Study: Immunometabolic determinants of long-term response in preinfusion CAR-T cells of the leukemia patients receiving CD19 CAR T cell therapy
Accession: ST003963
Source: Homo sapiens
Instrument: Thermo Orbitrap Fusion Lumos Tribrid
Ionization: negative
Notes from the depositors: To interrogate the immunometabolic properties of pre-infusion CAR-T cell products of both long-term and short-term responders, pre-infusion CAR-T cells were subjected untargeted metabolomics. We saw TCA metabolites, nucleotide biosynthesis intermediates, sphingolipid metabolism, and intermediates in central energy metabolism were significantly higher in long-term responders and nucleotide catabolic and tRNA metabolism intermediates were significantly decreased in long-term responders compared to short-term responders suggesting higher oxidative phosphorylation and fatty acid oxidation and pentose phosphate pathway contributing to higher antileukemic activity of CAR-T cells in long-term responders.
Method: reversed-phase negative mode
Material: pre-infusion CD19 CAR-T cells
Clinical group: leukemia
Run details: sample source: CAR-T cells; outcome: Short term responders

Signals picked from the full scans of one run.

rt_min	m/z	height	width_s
11.40	687.0081	4.8e4	8
11.42	202.1265	7.1e4	5
11.43	655.0021	4.7e4	23
11.43	255.0267	4.6e4	9
11.44	715.0387	4.8e4	5
11.45	178.2923	5.3e4	7
11.46	202.0495	1.9e5	5
11.48	118.9271	9.1e4	8
11.48	610.9951	5.8e4	8
11.49	201.6807	1.2e5	5
11.50	201.3523	2.8e5	4
11.50	202.8092	2.6e5	4
11.50	201.9989	2.0e5	6
11.50	808.2856	1.3e5	13
11.50	729.0199	1.0e5	7
11.50	719.0150	1.0e5	14
11.50	733.0307	9.2e4	17
11.50	191.1079	6.9e4	40
11.50	198.9842	6.8e4	4
11.50	775.0404	6.5e4	10
11.50	473.0248	6.0e4	7
11.50	643.0038	5.8e4	16
11.50	520.9868	5.6e4	23
11.50	330.9833	5.5e4	7
11.50	286.9765	5.5e4	4
11.50	627.0092	5.4e4	17
11.50	543.0291	5.4e4	9
11.50	479.0344	5.4e4	8
11.50	498.9838	4.8e4	9
11.50	285.0176	4.7e4	8
11.50	128.0357	4.4e4	28
11.51	202.4726	3.2e5	3
11.52	589.0134	6.3e4	12
11.52	579.0094	5.7e4	30
11.52	621.0000	4.7e4	6
11.54	897.5992	7.7e4	16
11.54	327.1811	5.4e4	7
11.54	532.9866	5.2e4	3
11.54	695.0177	5.1e4	12
11.55	255.0268	4.9e4	6
11.55	751.0207	4.8e4	5
11.55	789.0206	4.6e4	4
11.56	202.1197	1.2e5	11
11.56	202.1296	8.5e4	5
11.56	410.1629	6.3e4	12
11.56	564.9925	6.1e4	8
11.56	576.9929	4.7e4	11
11.56	297.1534	4.4e4	3
11.57	199.0219	5.6e4	4
11.59	201.3524	1.7e5	3
11.59	801.0179	4.8e4	8
11.60	556.9875	4.8e4	5
11.60	180.9751	4.4e4	6
11.62	747.0095	6.5e4	10
11.62	783.0278	6.2e4	10
11.62	379.2164	5.7e4	4
11.62	727.0258	5.4e4	7
11.63	200.8605	1.0e5	39
11.63	682.9966	7.8e4	8
11.63	607.0040	5.8e4	2
11.63	569.0066	5.1e4	11
11.64	811.0223	8.1e4	17
11.64	765.0354	7.6e4	17
11.64	655.0030	7.6e4	11
11.64	711.0289	7.5e4	11
11.64	621.0000	7.4e4	5
11.64	224.9962	7.3e4	5
11.64	769.0114	7.3e4	7
11.64	793.0314	6.8e4	24
11.64	851.5946	6.5e4	16
11.64	825.0345	6.4e4	3
11.64	777.0218	6.0e4	3
11.64	536.9814	6.0e4	14
11.64	567.0105	5.8e4	3
11.64	517.0324	5.1e4	5
11.65	479.0347	4.5e4	5
11.66	146.9221	8.6e4	123
11.66	119.9472	6.8e4	55
11.66	197.9640	6.4e4	8
11.66	418.9794	5.3e4	6
11.67	118.9271	1.0e5	16
11.68	205.0090	1.1e5	8
11.68	281.0043	1.1e5	8
11.68	595.0030	1.0e5	7
11.68	653.0087	1.0e5	10
11.68	829.0116	9.9e4	6
11.68	585.0003	8.3e4	13
11.68	761.0241	8.0e4	15
11.68	609.0196	7.7e4	6
11.68	578.9900	6.0e4	7
11.69	647.0181	7.1e4	6
11.69	330.9843	5.9e4	3
11.69	534.9844	5.4e4	14
11.69	135.0065	5.1e4	4
11.70	224.9996	1.1e5	6
11.70	127.0015	9.5e4	40
11.70	687.0090	9.1e4	10
11.70	622.9962	8.4e4	12
11.70	429.0375	7.5e4	4
11.70	558.9840	7.3e4	11
11.70	633.0002	6.9e4	22
11.70	677.0304	5.3e4	5
11.70	507.0289	5.3e4	5
11.73	280.1676	2.1e5	9
11.73	242.9907	1.2e5	4
11.73	532.9875	7.5e4	8
11.74	312.1725	1.1e5	4
11.74	793.0321	1.0e5	4
11.74	843.0253	7.4e4	14
11.74	359.0156	7.4e4	2
11.75	409.0132	1.2e5	6
11.75	282.9830	6.5e4	6
11.76	135.9712	1.5e5	8
11.76	128.9971	1.5e5	17
11.76	269.0041	1.5e5	16
11.76	581.0278	1.0e5	6
11.77	241.0109	2.5e5	16
11.77	598.9977	1.1e5	10
11.78	161.0109	2.6e5	10
11.78	152.9972	2.2e5	11
11.78	453.0008	2.2e5	12
11.78	550.9980	2.1e5	11
11.78	353.0055	1.9e5	12
11.78	222.9843	1.8e5	5
11.78	415.0221	1.7e5	14
11.78	597.0207	1.5e5	13
11.78	669.0198	1.4e5	8
11.78	254.9879	1.4e5	4
11.78	159.0076	1.0e5	8
11.78	178.9939	1.0e5	15
11.78	364.1416	8.8e4	7
11.78	326.9904	3.3e5	12
11.78	351.0092	3.3e5	15
11.78	260.9831	3.2e5	8
11.78	307.0022	3.2e5	14
11.78	278.9739	3.1e5	13
11.78	421.0130	2.9e5	12
11.78	304.9874	2.8e5	12
11.78	186.9830	2.6e5	11
11.78	365.0059	2.6e5	12
11.78	360.9938	2.6e5	8
11.78	499.0045	2.5e5	12
11.78	382.9972	2.5e5	13
11.78	436.9884	2.4e5	12
11.78	403.0029	2.4e5	12
11.78	465.0192	2.4e5	14
11.78	118.0049	2.2e5	11
11.78	333.0180	2.1e5	13
11.78	305.0039	2.0e5	8
11.78	312.9923	1.9e5	12
11.78	519.0286	1.9e5	11
11.78	154.9929	1.8e5	16
11.78	201.0004	1.8e5	14
11.78	429.0189	1.7e5	12
11.78	553.0146	1.6e5	14
11.78	327.1811	1.6e5	4
11.78	491.0170	1.6e5	16
11.78	210.9862	1.5e5	8
11.78	409.0133	1.5e5	9
11.78	469.0133	1.4e5	13
11.78	469.0313	1.4e5	16
11.78	504.9947	1.4e5	10
11.78	583.0038	1.3e5	11
11.78	212.9977	1.3e5	8
11.78	593.0292	1.0e5	4
11.78	556.9884	9.8e4	8
11.78	253.0106	9.8e4	6
11.78	559.0238	8.2e4	9
11.78	311.0143	7.8e4	14
11.78	369.0170	7.8e4	11
11.79	417.0008	3.3e5	13
11.79	433.0127	3.2e5	9
11.79	367.0037	3.0e5	9
11.79	298.9961	2.9e5	11
11.79	410.1629	2.5e5	6
11.79	446.9919	2.4e5	10
11.79	273.0174	2.2e5	15
11.79	240.9910	2.2e5	15
11.79	371.0155	2.2e5	16
11.79	394.9977	2.2e5	12
11.79	146.9878	2.1e5	12
11.79	485.0069	2.0e5	9
11.79	453.0195	1.9e5	14
11.79	233.0049	1.9e5	14
11.79	257.0057	1.9e5	15
11.79	397.0125	1.9e5	12
11.79	284.9814	1.8e5	9
11.79	262.9944	1.8e5	14
11.79	403.0215	1.7e5	13
11.79	260.9978	1.7e5	16
11.79	502.9982	1.6e5	13
11.79	413.0251	1.4e5	16
11.79	392.9832	1.4e5	11
11.79	627.0313	1.2e5	6
11.79	615.0107	1.2e5	11
11.79	365.0238	1.1e5	12
11.80	405.0180	3.2e5	14
11.80	170.9879	3.2e5	18
11.80	286.9963	3.1e5	10
11.80	316.9874	2.7e5	11
11.80	435.0092	2.3e5	14
11.80	234.9841	2.2e5	12
11.80	161.9140	2.1e5	14
11.80	349.0130	2.0e5	14
11.80	463.0229	2.0e5	14
11.80	364.9884	1.8e5	11
11.80	437.0070	1.8e5	14
11.80	329.0058	1.6e5	12
11.80	579.0305	1.6e5	12
11.80	258.9817	1.5e5	11
11.80	414.9862	1.5e5	13
11.80	301.0112	1.5e5	16
11.80	287.0130	1.4e5	7
11.80	293.0048	1.4e5	16
11.80	320.9823	1.3e5	13
11.80	517.0331	1.2e5	14
11.80	146.0000	1.1e5	8
11.80	483.0285	1.0e5	7
11.80	567.0309	9.9e4	8
11.81	386.9910	3.6e5	11
11.81	483.0099	3.4e5	12
11.81	376.9879	3.0e5	12
11.81	406.9976	3.0e5	12
11.81	324.9936	2.7e5	14
11.81	439.0039	2.7e5	13
11.81	318.9837	2.7e5	11
11.81	461.0072	2.6e5	8
11.81	432.9945	2.6e5	12
11.81	186.9994	2.6e5	13
11.81	465.0009	2.4e5	9
11.81	447.0100	2.3e5	13
11.81	393.0004	2.3e5	12
11.81	310.9964	2.2e5	14
11.81	434.9917	2.2e5	15
11.81	411.0100	2.1e5	12
11.81	442.9974	2.1e5	12
11.81	402.9859	2.0e5	12
11.81	343.0024	2.0e5	13
11.81	229.9014	2.0e5	23
11.81	405.0006	2.0e5	13
11.81	316.9216	2.0e5	6
11.81	497.0076	1.8e5	11
11.81	266.9894	1.8e5	13
11.81	372.9938	1.8e5	11
11.81	231.0056	1.7e5	15
11.81	272.9979	1.7e5	16
11.81	238.9821	1.6e5	3
11.81	404.9822	1.6e5	9
11.81	272.9810	1.6e5	10
11.81	250.9790	1.5e5	11
11.81	577.0340	1.5e5	9
11.81	255.0060	1.5e5	8
11.81	450.9858	1.4e5	16
11.81	332.9831	1.4e5	11
11.81	313.0111	1.4e5	15
11.81	132.9909	1.4e5	11
11.81	116.9960	1.3e5	13
11.81	321.0180	1.3e5	23
11.81	305.0239	1.3e5	13
11.81	435.0278	1.3e5	7
11.81	325.0107	1.3e5	15
11.81	357.0172	1.2e5	8
11.81	557.0279	1.1e5	8
11.81	397.0308	1.1e5	16
11.81	420.9779	1.1e5	5
11.81	445.0322	1.1e5	13
11.81	174.9996	1.0e5	11
11.81	173.0038	9.7e4	21
11.81	299.0137	9.5e4	11
11.82	350.9904	3.6e5	10
11.82	274.9961	3.5e5	13
11.82	332.9991	3.5e5	11
11.82	389.0065	3.5e5	12
11.82	339.0087	3.4e5	15
11.82	408.9939	3.4e5	12
11.82	398.9911	3.3e5	9
11.82	319.0026	3.2e5	12
11.82	336.9937	3.2e5	14
11.82	449.0075	3.2e5	12
11.82	348.9935	3.1e5	13
11.82	513.0202	3.1e5	10
11.82	246.9839	3.0e5	9
11.82	431.0163	3.0e5	13
11.82	441.0001	3.0e5	16
11.82	396.9946	3.0e5	11
11.82	399.0095	3.0e5	12
11.82	283.0017	2.9e5	13
11.82	481.0137	2.9e5	13
11.82	401.8993	2.8e5	6
11.82	142.9929	2.8e5	12
11.82	370.9964	2.8e5	13
11.82	415.0036	2.7e5	12
11.82	334.9968	2.7e5	14
11.82	492.9948	2.7e5	9
11.82	294.9843	2.7e5	12
11.82	563.0174	2.6e5	10
11.82	383.0155	2.6e5	13
11.82	487.0218	2.6e5	11
11.82	379.0032	2.6e5	11
11.82	484.9893	2.6e5	8
11.82	426.9850	2.6e5	11
11.82	511.0044	2.5e5	12
11.82	214.9940	2.5e5	13
11.82	533.0075	2.5e5	12
11.82	208.9839	2.5e5	14
11.82	448.9886	2.5e5	9
11.82	515.0165	2.5e5	12
11.82	429.0006	2.4e5	12
11.82	288.9927	2.4e5	13
11.82	278.9894	2.4e5	11
11.82	456.9948	2.4e5	11
11.82	296.9810	2.4e5	11
11.82	521.0078	2.4e5	12
11.82	458.9915	2.4e5	12
11.82	190.9941	2.4e5	13
11.82	489.0010	2.4e5	9
11.82	204.9882	2.4e5	12
11.82	509.0076	2.4e5	11
11.82	158.9879	2.3e5	9
11.82	467.0156	2.3e5	11
11.82	505.0130	2.3e5	13
11.82	495.0101	2.3e5	10
11.82	320.9992	2.3e5	12
11.82	395.0152	2.3e5	9
11.82	412.9889	2.3e5	9
11.82	328.9873	2.2e5	13
11.82	363.0086	2.2e5	16
11.82	378.9848	2.2e5	9
11.82	331.0024	2.2e5	14
11.82	292.9878	2.2e5	9
11.82	338.9900	2.2e5	12
11.82	346.9971	2.2e5	11
11.82	247.0008	2.2e5	19
11.82	178.2921	2.2e5	8
11.82	445.0131	2.1e5	11
11.82	317.0060	2.1e5	16
11.82	493.0140	2.1e5	13
11.82	303.0083	2.1e5	13
11.82	444.9949	2.1e5	11
11.82	281.0048	2.1e5	9
11.82	315.0087	2.1e5	14
11.82	459.0109	2.1e5	12
11.82	443.0163	2.1e5	12
11.82	482.9918	2.1e5	9
11.82	385.0120	2.0e5	14
11.82	248.9969	2.0e5	9
11.82	565.0140	2.0e5	10
11.82	334.9781	2.0e5	10
11.82	342.9851	2.0e5	11
11.82	547.0235	2.0e5	11
11.82	422.9915	2.0e5	13
11.82	322.9957	2.0e5	10
11.82	463.0039	2.0e5	13
11.82	416.9828	1.9e5	9
11.82	460.9890	1.9e5	9
11.82	603.0115	1.9e5	8
11.82	506.9919	1.9e5	11
11.82	478.9978	1.9e5	13
11.82	513.0006	1.9e5	13
11.82	425.0066	1.9e5	13
11.82	623.0186	1.9e5	7
11.82	494.9924	1.9e5	13
11.82	256.9859	1.9e5	12
11.82	346.9785	1.8e5	10
11.82	519.0106	1.8e5	12
11.82	613.0144	1.8e5	9
11.82	454.9977	1.8e5	9
11.82	496.9892	1.8e5	9
11.82	370.9799	1.8e5	5
11.82	355.0025	1.8e5	13
11.82	238.9953	1.8e5	8
11.82	530.9917	1.8e5	11
11.82	417.0182	1.8e5	13
11.82	280.9857	1.8e5	12
11.82	520.9878	1.8e5	12
11.82	306.9844	1.7e5	12
11.82	388.9878	1.7e5	9
11.82	428.9824	1.7e5	9
11.82	387.0273	1.7e5	16
11.82	381.0191	1.7e5	16
11.82	571.0051	1.7e5	8
11.82	525.0019	1.7e5	11
11.82	487.0047	1.7e5	12
11.82	605.0076	1.7e5	7
11.82	497.0257	1.6e5	14
11.82	362.9917	1.6e5	12
11.82	581.0084	1.6e5	10
11.82	535.0042	1.6e5	10
11.82	569.0261	1.6e5	11
11.82	387.0088	1.6e5	16
11.82	289.0116	1.6e5	18
11.82	486.8777	1.5e5	6
11.82	529.0325	1.5e5	12
11.82	441.0189	1.5e5	13
11.82	427.0218	1.5e5	9
11.82	645.0223	1.5e5	9
11.82	486.9853	1.5e5	10
11.82	577.0138	1.5e5	8
11.82	185.9117	1.5e5	17
11.82	340.9864	1.4e5	12
